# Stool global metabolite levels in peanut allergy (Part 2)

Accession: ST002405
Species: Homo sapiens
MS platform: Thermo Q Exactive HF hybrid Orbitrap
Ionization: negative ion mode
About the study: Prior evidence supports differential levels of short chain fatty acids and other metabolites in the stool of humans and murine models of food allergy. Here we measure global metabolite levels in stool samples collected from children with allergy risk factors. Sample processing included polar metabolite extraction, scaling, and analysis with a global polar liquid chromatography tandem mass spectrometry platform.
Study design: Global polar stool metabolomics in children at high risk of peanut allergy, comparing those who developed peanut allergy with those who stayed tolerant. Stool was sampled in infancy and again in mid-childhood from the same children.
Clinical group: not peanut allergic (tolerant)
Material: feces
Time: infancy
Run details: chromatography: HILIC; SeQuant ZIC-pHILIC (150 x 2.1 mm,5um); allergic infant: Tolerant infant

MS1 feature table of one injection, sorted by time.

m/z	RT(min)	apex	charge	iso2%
659.204	13.04	4.9e4	1	-
435.093	13.04	4.1e4	-	-
132.985	13.07	1.5e5	-	-
113.023	13.07	9.8e4	-	-
287.136	13.07	9.0e4	1	-
90.027	13.07	4.9e4	-	-
71.013	13.09	9.2e4	-	-
232.130	13.09	5.0e4	-	-
119.034	13.09	4.3e4	-	-
580.640	13.09	4.1e4	-	-
243.062	13.11	5.3e4	-	-
95.979	13.13	7.2e4	-	-
232.130	13.13	5.7e4	-	-
633.225	13.13	4.8e4	-	-
202.119	13.15	1.5e5	-	-
132.650	13.15	7.6e4	-	-
133.378	13.15	7.3e4	-	-
200.986	13.15	6.3e4	-	-
945.366	13.15	5.2e4	1	-
151.039	13.15	5.0e4	-	-
190.035	13.15	4.8e4	-	-
166.957	13.15	4.4e4	-	-
71.013	13.17	1.6e5	-	-
89.008	13.17	4.7e4	-	-
216.135	13.17	4.1e4	-	-
94.963	13.17	4.1e4	-	-
637.183	13.17	4.1e4	-	-
193.035	13.19	2.7e5	-	-
639.109	13.19	6.0e4	-	-
134.960	13.19	5.7e4	-	-
485.151	13.19	5.6e4	2	-
129.091	13.19	4.1e4	-	-
165.040	13.19	4.0e4	-	-
260.125	13.21	2.1e5	-	-
113.023	13.21	1.1e5	-	-
282.065	13.21	8.1e4	-	-
621.188	13.21	6.8e4	1	-
231.995	13.21	6.1e4	-	-
129.055	13.21	4.8e4	-	-
96.976	13.21	4.1e4	-	-
343.124	13.23	2.3e5	-	-
323.146	13.23	6.2e4	-	-
91.039	13.23	5.3e4	-	-
154.996	13.23	5.1e4	-	-
323.098	13.26	2.7e5	1	-
119.034	13.26	5.8e4	-	-
98.024	13.26	5.0e4	-	-
143.034	13.32	2.0e5	-	-
131.034	13.32	6.1e4	-	-
124.006	13.32	5.7e4	-	-
119.034	13.32	5.1e4	-	-
111.019	13.32	4.6e4	-	-
174.088	13.32	4.6e4	-	-
92.020	13.32	4.5e4	-	-
165.019	13.32	4.4e4	-	-
89.039	13.32	4.4e4	-	-
280.046	13.34	8.9e4	1	-
90.027	13.34	4.7e4	-	-
114.055	13.34	4.3e4	-	-
113.023	13.37	1.0e5	-	-
550.162	13.37	6.9e4	1	-
189.051	13.37	5.1e4	-	-
101.023	13.41	1.7e5	-	-
96.969	13.43	9.7e4	-	-
836.819	13.43	4.2e4	2	-
128.035	13.45	1.1e5	-	-
203.067	13.45	6.9e4	-	-
133.040	13.45	6.2e4	-	-
274.141	13.50	1.7e5	1	-
667.231	13.52	1.6e5	1	8
191.019	13.52	1.3e5	1	-
379.136	13.52	7.5e4	1	-
242.114	13.52	5.2e4	1	-
93.000	13.54	5.1e4	-	-
152.986	13.57	3.1e5	1	-
101.023	13.59	1.4e5	-	-
469.204	13.59	1.1e5	-	-
98.024	13.59	4.2e4	-	-
182.996	13.62	2.2e5	1	4
938.359	13.62	6.3e4	2	-
115.076	13.71	1.5e5	1	6
319.061	13.71	8.6e4	1	-
92.021	13.71	6.6e4	-	-
176.020	13.71	5.3e4	-	-
143.107	13.74	2.0e5	-	-
134.960	13.74	4.5e4	-	-
102.055	13.74	4.1e4	-	-
123.901	13.74	4.0e4	-	-
126.512	13.82	5.8e4	-	-
254.034	13.84	2.8e5	1	3
201.124	13.86	1.7e5	1	-
285.132	13.86	9.7e4	1	-
213.007	13.86	9.2e4	-	-
175.036	13.86	5.2e4	-	-
332.110	13.86	4.8e4	-	-
130.087	13.88	2.9e5	-	-
101.023	13.88	1.6e5	-	-
317.099	13.91	5.5e4	-	-
91.039	13.95	6.1e4	-	-
199.969	13.95	6.1e4	-	-
151.039	13.97	5.7e4	-	-
333.142	13.97	4.8e4	-	-
687.197	14.00	1.4e5	1	10
567.154	14.00	5.7e4	-	-
89.008	14.00	4.4e4	-	-
129.055	14.02	5.1e4	-	-
275.089	14.04	1.9e5	1	-
121.029	14.04	1.8e5	1	-
359.120	14.04	8.0e4	1	-
332.104	14.04	6.0e4	2	-
605.194	14.07	6.6e4	1	-
114.055	14.07	4.4e4	-	-
665.528	14.07	4.1e4	1	-
306.083	14.09	6.1e4	1	-
916.844	14.09	4.0e4	2	-
728.210	14.11	9.9e4	1	9
113.024	14.11	9.8e4	-	-
143.034	14.11	7.4e4	-	-
96.976	14.11	5.1e4	-	-
87.008	14.13	7.0e4	-	-
93.018	14.13	4.1e4	-	-
657.236	14.17	5.0e4	2	-
353.073	14.19	2.3e5	1	-
111.019	14.19	4.7e4	-	-
230.996	14.19	4.6e4	-	-
122.024	14.19	4.2e4	-	-
809.257	14.22	1.6e5	1	9
307.151	14.22	1.5e5	1	-
203.056	14.22	1.1e5	1	-
89.008	14.22	4.1e4	-	-
647.204	14.24	1.2e5	1	-
149.008	14.24	5.0e4	-	-
101.023	14.26	1.4e5	1	-
229.035	14.26	5.3e4	-	-
860.314	14.26	5.2e4	2	-
758.776	14.28	2.2e5	2	-
292.050	14.37	1.7e5	1	4
101.060	14.42	1.6e5	-	-
268.057	14.42	6.0e4	1	-
236.023	14.48	2.7e5	1	3
451.125	14.50	6.7e4	1	-
303.131	14.54	1.5e5	1	-
205.035	14.54	6.8e4	-	-
90.027	14.57	6.3e4	-	-
91.039	14.57	5.6e4	-	-
189.088	14.59	5.5e4	-	-
101.023	14.68	1.0e5	-	-
275.088	14.70	8.2e4	-	-
134.960	14.72	5.5e4	-	-
274.141	14.72	4.4e4	1	-
827.268	14.81	2.9e5	1	-
321.130	14.81	4.8e4	-	-
215.056	14.83	1.3e5	-	-
261.073	14.83	5.7e4	-	-
96.976	14.85	1.2e5	-	-
146.045	14.85	4.2e4	-	-
182.996	14.90	5.9e4	-	-
96.942	14.92	1.8e5	-	-
304.067	14.92	1.0e5	1	-
221.030	14.92	8.3e4	-	-
728.732	14.92	6.6e4	-	-
89.008	14.92	4.7e4	-	-
180.942	14.92	4.6e4	-	-
179.019	14.92	4.5e4	-	-
136.939	14.92	4.5e4	-	-
129.055	14.92	4.5e4	-	-
216.909	14.95	1.3e5	-	-
196.923	14.95	7.2e4	-	-
98.963	14.95	4.6e4	-	-
97.958	14.95	4.3e4	-	-
143.148	14.97	2.1e5	-	-
165.040	14.97	1.4e5	-	-
232.046	14.99	2.2e5	-	-
147.029	14.99	1.3e5	-	-
168.963	14.99	1.2e5	-	-
728.231	14.99	1.1e5	-	-
809.257	14.99	9.0e4	2	-
123.901	14.99	5.4e4	-	-
158.934	14.99	5.2e4	-	-
143.087	15.02	2.7e5	1	-
115.039	15.02	4.4e4	-	-
129.018	15.02	4.4e4	-	-
129.055	15.02	4.4e4	-	-
144.115	15.04	9.2e4	-	-
335.157	15.04	8.7e4	-	-
201.109	15.04	6.6e4	-	-
479.084	15.04	4.9e4	-	-
836.269	15.04	4.2e4	2	-
173.009	15.09	3.3e5	1	-
189.040	15.09	1.6e5	-	-
111.008	15.09	5.0e4	-	-
852.299	15.11	6.6e4	1	-
129.019	15.11	5.7e4	-	-
91.039	15.11	5.7e4	-	-
101.023	15.14	9.9e4	-	-
895.323	15.16	7.5e4	2	-
696.738	15.16	4.5e4	-	-
697.237	15.21	8.7e4	2	-
819.290	15.21	5.8e4	1	-
133.086	15.21	4.6e4	-	-
